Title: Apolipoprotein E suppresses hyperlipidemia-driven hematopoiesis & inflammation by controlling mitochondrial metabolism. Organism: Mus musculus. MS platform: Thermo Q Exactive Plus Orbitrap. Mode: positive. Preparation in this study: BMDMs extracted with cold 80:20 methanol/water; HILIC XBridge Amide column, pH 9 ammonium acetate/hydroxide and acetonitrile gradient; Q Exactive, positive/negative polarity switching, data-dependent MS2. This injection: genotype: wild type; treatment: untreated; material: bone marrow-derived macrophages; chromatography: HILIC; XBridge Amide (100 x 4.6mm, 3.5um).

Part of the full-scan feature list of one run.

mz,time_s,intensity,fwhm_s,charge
186.0765,712,6.3e4,12,-
254.9410,712,5.0e4,10,-
141.0659,712,4.8e4,27,-
216.9848,713,7.4e5,12,-
560.0781,713,1.6e5,12,-
214.9070,713,1.0e5,20,-
195.0027,713,9.8e4,13,-
411.0515,713,7.7e4,10,-
205.0819,715,9.3e5,12,1
398.0725,715,4.2e5,12,-
249.0458,715,2.5e5,12,-
238.9666,715,2.4e5,15,-
227.0639,715,2.1e5,12,-
271.0276,715,1.0e5,12,-
232.9586,715,8.1e4,13,-
84.0574,715,6.8e4,20,-
258.0115,715,5.1e4,7,-
449.2872,715,4.7e4,39,-
376.0905,717,7.3e5,12,1
420.0544,717,2.6e5,10,-
345.1057,717,1.6e5,8,-
173.0212,717,1.5e5,15,-
318.0794,717,1.5e5,12,-
433.1117,717,1.3e5,8,-
367.0874,717,8.3e4,7,-
442.0365,717,8.0e4,10,-
278.0871,717,7.5e4,12,-
393.1171,717,7.4e4,10,-
455.0941,717,7.4e4,8,-
298.9875,717,5.6e4,7,-
257.9835,717,5.1e4,36,-
236.0016,717,4.9e4,15,-
104.9996,717,4.8e4,25,-
296.0975,718,3.2e5,12,-
235.0925,718,2.7e5,10,-
172.9225,718,1.9e5,24,-
381.1497,718,6.3e4,12,-
279.0561,718,6.2e4,8,-
257.0746,718,5.8e4,7,-
106.0457,720,9.8e5,34,-
96.9218,720,5.0e5,34,-
318.1293,720,4.8e5,13,1
262.9817,720,4.5e5,64,-
235.0302,720,3.2e5,12,-
218.9432,720,3.0e5,59,-
187.0044,720,2.8e5,20,-
153.0634,720,2.7e5,58,-
431.0727,720,2.0e5,12,-
112.8957,720,1.8e5,10,-
213.0483,720,1.7e5,10,-
150.9404,720,1.5e5,24,-
340.1112,720,1.4e5,13,-
388.1833,720,9.1e4,75,-
340.0611,720,7.4e4,10,-
104.9986,720,7.0e4,48,-
160.1808,720,5.5e4,36,-
294.1547,720,5.2e4,22,-
147.1622,720,5.1e4,36,-
362.0933,720,5.0e4,10,-
218.9175,720,4.7e4,27,-
191.0662,722,1.2e6,12,1
104.9962,722,3.0e5,17,-
78.9557,722,1.5e5,59,-
257.0120,722,1.1e5,12,-
105.0459,724,1.7e5,24,-
420.1068,727,9.3e4,10,-
766.0371,727,8.0e4,10,-
298.1012,727,6.7e4,10,-
276.1190,729,1.7e5,12,-
390.9888,730,9.3e4,14,-
331.0610,730,4.8e4,15,-
686.0968,732,1.5e6,12,1
708.0790,732,6.0e5,14,1
73.7898,732,1.6e5,7,-
790.0814,732,9.9e4,12,-
375.0982,732,9.4e4,14,-
702.0709,732,8.9e4,10,-
360.1274,732,7.7e4,12,-
724.0535,732,6.8e4,12,-
308.0642,732,5.5e4,15,-
457.1616,732,5.4e4,7,-
166.0546,732,4.9e4,21,-
625.1146,734,1.3e6,9,1
325.0430,734,1.3e6,10,1
652.0521,734,8.4e5,10,1
369.0068,734,6.2e5,12,1
158.1652,734,6.0e5,43,-
347.0249,734,4.8e5,12,-
674.0333,734,4.4e5,10,1
342.0696,734,4.0e5,12,-
204.0866,734,3.7e5,10,-
147.1685,734,2.7e5,56,-
217.1047,734,2.5e5,61,-
129.1386,734,2.4e5,53,-
305.1569,734,1.3e5,69,-
173.0784,734,1.2e5,68,-
422.0360,734,1.1e5,9,-
384.9809,734,1.0e5,14,-
690.0071,734,1.0e5,10,-
393.2092,734,9.8e4,61,-
186.0763,734,8.6e4,14,-
402.0980,734,8.1e4,15,-
138.0551,734,6.3e4,12,-
303.0872,734,5.9e4,14,-
282.1183,734,5.7e4,20,-
344.1134,734,5.3e4,34,-
668.0263,735,1.2e5,10,-
646.0438,735,1.1e5,10,-
731.9920,735,6.2e4,7,-
271.1038,737,2.1e5,12,-
367.1345,737,1.0e5,12,-
231.0976,737,9.3e4,12,-
138.9384,737,5.9e4,46,-
346.0200,739,2.2e5,12,-
104.9887,739,2.0e5,19,-
293.0857,739,5.5e4,10,-
349.0543,741,2.1e5,12,-
371.0361,741,9.6e4,10,-
368.0019,741,9.1e4,12,-
246.9332,741,8.7e4,12,-
278.9555,741,5.8e4,36,-
483.1214,742,3.3e5,9,1
438.1718,742,2.2e5,10,-
505.1033,742,1.2e5,7,-
105.0459,742,1.1e5,50,-
398.1290,742,9.8e4,12,-
262.1036,742,8.9e4,22,-
460.1537,742,8.6e4,14,-
211.2731,742,8.5e4,61,-
122.9455,742,6.5e4,53,-
84.0573,742,5.7e4,12,-
224.9513,742,5.5e4,10,-
159.1685,742,5.1e4,31,-
142.9482,744,7.0e5,16,-
164.9301,744,4.2e5,14,-
183.9745,744,2.0e5,16,-
112.8958,744,1.2e5,10,-
180.9039,744,1.2e5,14,-
98.0601,744,5.4e4,41,-
158.9221,746,1.5e5,14,-
489.1147,747,6.4e5,10,1
221.0769,747,5.5e5,10,-
511.0968,747,1.8e5,12,-
243.0588,747,7.4e4,9,-
265.0409,747,7.1e4,7,-
507.1583,747,4.8e4,7,-
637.1358,749,1.3e6,10,1
336.1401,749,9.4e5,12,-
659.1178,749,5.0e5,10,1
358.1220,749,3.3e5,10,-
681.0990,749,1.7e5,9,-
357.0555,749,1.4e5,10,-
653.1092,749,1.2e5,9,-
192.2311,749,5.7e4,36,-
379.0377,749,5.4e4,7,-
324.0589,751,6.7e5,10,-
335.0737,751,3.5e5,10,-
262.8974,751,1.9e5,10,-
346.0404,751,1.3e5,10,-
222.8791,751,1.2e5,9,-
328.9265,751,9.3e4,9,-
204.9130,751,8.1e4,10,-
171.1858,751,7.2e4,29,-
332.0950,751,6.1e4,10,-
156.0769,753,1.3e6,9,-
247.1666,753,9.6e5,206,1
180.8945,753,7.9e5,15,-
252.1079,753,7.2e5,12,-
196.1180,753,4.6e5,14,-
284.8699,753,4.4e5,10,-
395.1955,753,3.8e5,7,-
351.1580,753,3.5e5,19,-
422.1952,753,3.4e5,7,-
246.9237,753,3.4e5,12,-
257.0422,753,3.3e5,12,-
170.0924,753,2.9e5,5,-
735.1029,753,2.6e5,9,1
301.1870,753,2.5e5,19,-
297.0346,753,2.5e5,10,-
205.9471,753,2.4e5,17,-
239.0316,753,2.1e5,12,-
295.1320,753,2.1e5,19,-
324.1583,753,2.1e5,9,-
192.0397,753,1.9e5,21,-
238.0921,753,1.5e5,15,-
757.0837,753,1.4e5,9,-
306.8518,753,1.3e5,9,-
196.0733,753,9.9e4,21,-
112.0506,753,9.0e4,12,-
196.8685,753,8.2e4,15,-
200.0737,753,7.8e4,17,-
165.1136,753,7.7e4,27,-
187.0575,753,7.6e4,20,-
160.9096,753,7.5e4,10,-
166.9164,753,7.4e4,14,-
435.1793,753,7.2e4,24,-
322.8257,753,7.1e4,9,-
855.0516,753,6.0e4,7,-
170.0812,754,9.4e5,20,1
175.1078,754,7.9e5,15,-
